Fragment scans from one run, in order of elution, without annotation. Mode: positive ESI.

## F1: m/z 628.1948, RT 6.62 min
	73.0094[15]
	91.0237[7]
	149.0183[9]
	155.0553[6]
	167.0307[14]
	207.0125[5]
	223.0444[50]
	224.0468[12]
	225.0247[27]
	226.0239[12]
	229.1374[6]
	266.9826[11]
	267.9825[8]
	268.9647[6]
	281.0356[13]
	283.2489[10]
	284.9955[47]
	285.9940[9]
	286.9939[7]
	297.0685[9]
	299.0486[65]
	300.0515[14]
	303.0073[5]
	341.0114[12]
	355.0600[100]
	356.0616[33]
	357.0570[20]
	359.0223[31]
	360.0182[11]
	361.0129[5]
	371.0918[20]
	372.0979[6]
	383.2166[5]
	429.0828[9]
	625.0352[14]
	626.2946[6]

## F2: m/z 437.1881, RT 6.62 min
	183.1266[9]
	211.1226[10]
	229.1405[11]
	267.0947[10]
	303.1064[6]
	326.1949[5]
	435.2295[8]
	435.2638[7]
	437.1877[100]

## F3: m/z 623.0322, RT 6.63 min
	125.9619[4]
	269.9243[4]
	287.9348[5]
	289.9299[9]
	290.9142[4]
	291.9268[4]
	331.9434[14]
	351.9501[11]
	353.9459[5]
	373.9568[5]
	391.9661[5]
	393.9629[24]
	395.9592[6]
	413.9706[15]
	415.9661[13]
	455.9828[22]
	457.9787[7]
	475.9891[24]
	477.9850[39]
	540.0040[100]
	541.0076[10]
	558.0154[33]
	623.0322[73]

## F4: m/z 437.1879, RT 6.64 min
	105.0383[5]
	183.1270[6]
	197.0544[4]
	211.1222[5]
	229.1367[12]
	303.1146[5]
	326.2005[5]
	435.2097[5]
	435.2571[6]
	437.1871[100]

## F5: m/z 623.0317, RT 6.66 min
	269.9214[4]
	287.9339[5]
	289.9303[8]
	290.9134[4]
	329.9461[4]
	331.9424[13]
	351.9506[8]
	353.9468[5]
	373.9572[4]
	391.9673[5]
	393.9630[24]
	395.9617[5]
	413.9706[15]
	415.9660[15]
	455.9842[19]
	457.9788[6]
	475.9899[21]
	477.9846[39]
	478.9862[5]
	540.0042[100]
	541.0070[10]
	558.0146[33]
	623.0318[81]

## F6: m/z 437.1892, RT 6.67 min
	70.0251[4]
	86.0595[4]
	183.1265[8]
	211.1252[12]
	229.1369[10]
	293.1311[4]
	437.1868[100]

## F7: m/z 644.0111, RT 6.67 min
	255.2152[32]
	256.2239[6]
	283.2501[100]
	284.2516[34]
	311.2821[32]
	312.2843[6]
	640.5917[17]
	641.5936[10]
	642.4335[7]

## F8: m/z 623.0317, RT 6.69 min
	125.9623[4]
	269.9244[5]
	287.9352[4]
	289.9303[9]
	290.9135[4]
	291.9252[5]
	329.9474[6]
	331.9427[15]
	333.9408[4]
	351.9491[11]
	352.9315[4]
	353.9481[6]
	373.9549[4]
	391.9657[5]
	393.9628[23]
	395.9577[5]
	413.9692[17]
	415.9661[15]
	455.9814[21]
	457.9777[7]
	475.9896[24]
	477.9849[42]
	478.9858[4]
	540.0046[100]
	541.0066[11]
	558.0150[36]
	623.0319[83]

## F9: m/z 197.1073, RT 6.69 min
	70.0265[30]
	71.0289[6]
	72.0415[12]
	91.0205[6]
	98.0266[62]
	100.0427[7]
	124.0816[30]
	126.0489[9]
	136.0186[6]
	136.0692[7]
	137.0429[8]
	141.1107[22]
	152.0796[9]
	153.0404[13]
	154.0470[100]
	155.0502[9]
	169.1091[18]
	180.0770[7]
	195.0949[5]
	197.1072[34]

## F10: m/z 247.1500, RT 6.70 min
	98.0256[6]
	107.0286[10]
	120.0499[13]
	124.0574[100]
	125.0600[5]
	148.0598[29]
	149.0607[5]
	154.0463[13]
	165.0887[11]
	172.0852[5]

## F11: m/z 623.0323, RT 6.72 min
	269.9222[5]
	287.9334[4]
	289.9299[7]
	290.9141[5]
	291.9248[4]
	329.9489[4]
	331.9428[15]
	351.9496[8]
	353.9464[4]
	373.9554[6]
	393.9623[24]
	395.9569[4]
	413.9711[16]
	415.9663[13]
	455.9821[20]
	457.9771[6]
	475.9886[23]
	477.9850[40]
	540.0037[100]
	541.0051[9]
	558.0153[31]
	623.0321[82]

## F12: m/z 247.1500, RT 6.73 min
	98.0283[6]
	103.0200[7]
	107.0276[5]
	120.0520[18]
	124.0576[100]
	125.0587[6]
	148.0593[32]
	154.0483[16]
	165.0886[8]

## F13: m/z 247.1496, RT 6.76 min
	98.0271[5]
	107.0269[5]
	120.0506[20]
	124.0569[100]
	148.0603[12]
	154.0462[7]
	165.0878[10]

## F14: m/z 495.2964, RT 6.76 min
	137.0270[2]
	263.1093[1]
	495.2957[100]

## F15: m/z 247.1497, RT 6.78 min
	103.0205[6]
	107.0282[8]
	120.0510[18]
	124.0570[100]
	125.0601[4]
	148.0601[23]
	154.0466[11]
	165.0888[11]

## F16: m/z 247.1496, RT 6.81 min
	83.0249[8]
	107.0277[9]
	120.0503[13]
	124.0567[100]
	148.0596[31]
	154.0472[13]
	165.0910[8]

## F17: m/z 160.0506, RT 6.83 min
	115.0233[18]
	117.0260[14]
	120.0259[4]
	130.0362[100]
	131.0411[11]
	132.0520[25]
	142.0387[8]
	143.0459[23]
	158.0366[4]
	160.0506[27]

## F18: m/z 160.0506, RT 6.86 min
	103.0211[7]
	115.0232[19]
	116.0225[5]
	117.0264[11]
	130.0358[100]
	131.0406[9]
	132.0530[16]
	142.0378[8]
	143.0455[35]
	160.0502[33]

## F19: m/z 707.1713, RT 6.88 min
	149.0180[3]
	167.0304[3]
	194.9804[2]
	223.0452[6]
	224.0483[2]
	225.0438[3]
	227.0240[1]
	282.0390[3]
	284.9963[5]
	285.9980[3]
	286.9936[3]
	299.0480[4]
	300.0524[2]
	301.0485[4]
	311.2816[2]
	327.2433[1]
	341.0074[2]
	342.0074[1]
	343.0088[2]
	355.0611[9]
	356.0619[6]
	357.0575[13]
	358.0578[4]
	359.0174[4]
	360.0199[4]
	361.0158[4]
	362.0267[2]
	371.0918[3]
	372.0966[3]
	373.0869[1]
	374.0757[2]
	429.0810[2]
	430.0826[2]
	431.0831[3]
	537.4806[1]
	707.1696[100]

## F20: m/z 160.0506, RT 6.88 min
	115.0234[17]
	117.0246[12]
	120.0251[4]
	130.0363[100]
	131.0411[6]
	132.0521[16]
	142.0399[7]
	143.0454[19]
	160.0513[29]

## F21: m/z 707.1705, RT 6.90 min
	91.0224[2]
	167.0311[2]
	223.0457[8]
	224.0446[4]
	225.0393[5]
	226.0263[3]
	266.9844[2]
	267.9851[1]
	268.9827[1]
	282.0372[1]
	283.0328[1]
	284.9939[4]
	285.9962[2]
	286.9895[3]
	297.0694[2]
	299.0497[6]
	300.0494[4]
	301.0475[6]
	342.0033[1]
	343.0060[2]
	355.0598[10]
	356.0609[7]
	357.0585[13]
	358.0588[2]
	359.0180[5]
	360.0212[5]
	361.0177[6]
	362.0144[1]
	371.0922[2]
	372.0919[2]
	373.0895[2]
	429.0798[2]
	430.0843[2]
	431.0789[4]
	537.4910[2]
	707.1711[100]

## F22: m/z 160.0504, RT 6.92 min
	90.0120[4]
	103.0241[4]
	115.0224[21]
	116.0247[5]
	117.0264[16]
	120.0248[6]
	130.0362[100]
	131.0431[6]
	132.0524[31]
	142.0379[7]
	143.0450[42]
	158.0339[6]
	160.0507[37]

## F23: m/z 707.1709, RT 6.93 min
	73.0083[2]
	149.0177[2]
	167.0340[2]
	194.9828[2]
	223.0447[6]
	224.0452[4]
	225.0292[3]
	226.0290[1]
	227.0247[2]
	268.9767[1]
	281.0394[1]
	282.0358[2]
	284.9954[4]
	285.9987[3]
	286.9947[5]
	299.0478[7]
	300.0501[4]
	301.0462[5]
	311.2826[1]
	343.0045[2]
	355.0607[11]
	356.0613[10]
	357.0578[15]
	358.0588[3]
	359.0176[5]
	360.0238[3]
	361.0204[5]
	362.0198[2]
	371.0916[3]
	372.0893[2]
	373.0907[2]
	429.0798[2]
	430.0848[2]
	431.0776[3]
	607.3946[2]
	707.1697[100]

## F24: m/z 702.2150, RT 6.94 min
	73.0081[11]
	149.0192[9]
	167.0311[14]
	194.9833[9]
	223.0449[41]
	224.0453[5]
	225.0246[25]
	266.9828[8]
	281.0397[12]
	284.9972[36]
	285.9976[11]
	286.9939[5]
	297.0692[7]
	299.0495[48]
	300.0470[15]
	301.0458[8]
	341.0076[14]
	355.0611[100]
	356.0615[37]
	357.0586[18]
	358.0577[9]
	359.0174[53]
	360.0189[14]
	361.0176[12]
	371.0917[20]
	372.0914[11]
	373.0755[6]
	429.0812[21]
	430.0791[7]
	431.0797[6]
	445.1137[7]

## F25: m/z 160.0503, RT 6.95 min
	115.0221[25]
	117.0266[12]
	130.0364[100]
	131.0429[9]
	132.0524[22]
	143.0458[14]
	160.0506[36]

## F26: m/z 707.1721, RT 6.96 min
	194.9819[8]
	224.0467[5]
	225.0271[6]
	227.0207[4]
	284.9998[4]
	286.9949[7]
	299.0500[12]
	301.0477[11]
	302.0466[5]
	311.2842[5]
	355.0575[13]
	356.0642[9]
	357.0577[13]
	358.0603[4]
	359.0188[8]
	361.0248[5]
	370.2555[4]
	371.0957[4]
	431.0767[6]
	495.2623[12]
	496.2703[4]
	537.4831[9]
	551.3279[7]
	607.3879[5]
	608.3922[4]
	707.1716[100]

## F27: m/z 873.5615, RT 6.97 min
	299.2529[1]
	510.4586[1]
	551.3264[1]
	558.0601[1]
	617.3162[4]
	618.3223[1]
	631.3298[1]
	645.3447[3]
	646.3613[1]
	659.3647[1]
	660.3607[1]
	873.5581[100]

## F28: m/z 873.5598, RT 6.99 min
	145.0233[1]
	285.2390[1]
	347.0876[1]
	617.3136[4]
	618.3235[1]
	631.3383[2]
	632.3306[1]
	645.3477[2]
	646.3421[1]
	659.3657[2]
	660.3701[1]
	873.5598[100]

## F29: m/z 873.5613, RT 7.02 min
	617.3146[2]
	645.3647[3]
	873.5602[100]

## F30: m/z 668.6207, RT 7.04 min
	229.1379[6]
	283.2495[100]
	284.2517[20]
	311.2823[90]
	312.2875[21]
	473.2721[8]
	497.2719[5]
	668.6202[30]

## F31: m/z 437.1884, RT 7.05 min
	179.0460[6]
	183.1228[18]
	229.1392[5]
	326.1918[10]
	435.1926[5]
	435.2712[8]
	437.1875[100]

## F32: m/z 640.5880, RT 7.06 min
	255.2152[27]
	256.2200[5]
	283.2491[100]
	284.2531[24]
	311.2806[34]
	312.2847[6]
	640.5881[25]

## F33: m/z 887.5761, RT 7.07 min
	184.8670[1]
	194.9800[1]
	383.2247[2]
	387.2683[1]
	571.3087[1]
	627.3525[1]
	628.3431[1]
	645.3431[2]
	725.5131[1]
	885.5720[1]
	887.5757[100]

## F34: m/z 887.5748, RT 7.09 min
	299.2450[1]
	369.2521[1]
	383.2171[1]
	645.3511[1]
	646.3522[1]
	885.5565[1]
	887.5748[100]

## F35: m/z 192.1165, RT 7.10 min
	79.0172[11]
	103.0209[24]
	105.0372[100]
	106.0405[7]
	135.0137[7]

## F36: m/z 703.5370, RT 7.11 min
	80.9968[4]
	81.0332[9]
	84.9928[7]
	95.0517[11]
	97.0673[8]
	108.9964[13]
	109.0700[17]
	111.0853[15]
	123.0863[14]
	125.1036[6]
	127.0096[23]
	128.0126[4]
	137.1049[13]
	145.0223[48]
	151.1211[9]
	194.9792[13]
	207.1901[14]
	225.2020[17]
	226.2065[5]
	243.2165[5]
	299.2446[29]
	300.2484[6]
	355.0606[4]
	369.2538[100]
	370.2577[21]
	371.0911[4]
	387.2660[28]
	388.2703[8]
	495.2629[5]
	551.3264[5]

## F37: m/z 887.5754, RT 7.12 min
	645.3484[3]
	887.5756[100]

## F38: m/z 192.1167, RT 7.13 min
	77.0028[5]
	79.0172[17]
	103.0218[18]
	105.0373[100]
	106.0386[4]
	107.0158[6]
	135.0169[6]

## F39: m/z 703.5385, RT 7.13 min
	81.0326[7]
	84.9919[19]
	95.0514[18]
	96.9941[8]
	97.0685[8]
	108.9965[15]
	109.0681[20]
	111.0865[10]
	123.0867[16]
	125.1042[7]
	127.0104[14]
	137.1026[16]
	145.0211[46]
	146.0269[5]
	151.1226[7]
	152.1229[5]
	194.9818[23]
	207.1910[19]
	223.0446[8]
	225.2043[18]
	226.2026[6]
	243.2138[11]
	299.0477[11]
	299.2454[21]
	300.2494[4]
	355.0608[15]
	369.2532[100]
	370.2603[24]
	371.0916[4]
	387.2662[43]
	388.2688[12]
	430.0807[4]
	495.2560[6]
	551.3290[9]
	607.3916[10]
	663.4656[4]

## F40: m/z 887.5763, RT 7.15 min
	127.0105[1]
	299.2448[1]
	300.2496[1]
	342.7625[1]
	383.2197[1]
	627.3616[1]
	645.3447[3]
	646.3442[1]
	725.5203[1]
	885.5720[1]
	885.6402[1]
	887.5757[100]

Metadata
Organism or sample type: Staphylococcus sp.
MS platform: impact HD
Medium: TSB
Material: culture extract of skin isolate
Setting: human skin isolate
Extract: SPE HLB, 100% MeOH elution
Title: Human Skin Microbiome Isolates
MassIVE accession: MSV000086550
